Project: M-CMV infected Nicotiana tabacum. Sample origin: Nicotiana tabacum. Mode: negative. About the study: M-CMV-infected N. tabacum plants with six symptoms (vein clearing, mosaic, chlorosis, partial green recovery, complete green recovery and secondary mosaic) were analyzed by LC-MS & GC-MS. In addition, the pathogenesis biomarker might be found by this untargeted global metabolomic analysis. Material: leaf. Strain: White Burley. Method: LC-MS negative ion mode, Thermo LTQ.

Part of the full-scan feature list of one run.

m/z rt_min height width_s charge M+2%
743.3 3.69 7.2e2 7 - -
488.4 3.69 2.2e3 5 1 -
420.3 3.69 1.2e3 2 - -
852.3 3.69 1.2e3 3 - -
531.2 3.69 8.1e2 6 - -
666.1 3.69 6.7e2 6 - -
764.5 3.69 6.4e2 6 1 -
771.1 3.69 6.0e2 3 - -
565.0 3.70 4.3e3 3 1 -
517.4 3.70 2.8e3 3 - -
224.4 3.70 1.1e3 11 - -
448.6 3.70 6.7e2 5 - -
479.3 3.71 1.3e3 2 - -
532.4 3.71 1.2e3 2 - -
660.5 3.71 7.5e2 2 - -
593.2 3.71 6.7e2 3 - -
340.6 3.71 6.1e2 6 - -
268.2 3.72 1.2e3 3 - -
270.2 3.72 1.0e3 3 - -
525.6 3.72 6.5e2 10 - -
509.4 3.73 3.8e3 3 1 -
884.4 3.73 2.4e3 3 1 -
485.2 3.73 2.4e3 2 - -
507.4 3.73 1.5e3 4 - -
508.6 3.73 1.3e3 3 - -
501.2 3.73 1.3e3 3 1 -
526.2 3.73 1.3e3 2 - -
749.4 3.73 1.0e3 3 1 -
562.5 3.73 9.1e2 2 - -
849.1 3.73 8.1e2 4 - -
991.3 3.73 6.2e2 6 - -
120.1 3.74 1.3e3 30 - -
714.2 3.74 7.3e2 4 - -
364.3 3.74 6.5e2 7 - -
713.2 3.74 5.9e2 3 - -
267.1 3.74 8.1e2 5 - -
695.2 3.74 5.9e2 4 - -
253.2 3.75 4.6e3 2 - -
321.2 3.75 3.3e3 2 - -
595.2 3.75 2.6e3 3 1 -
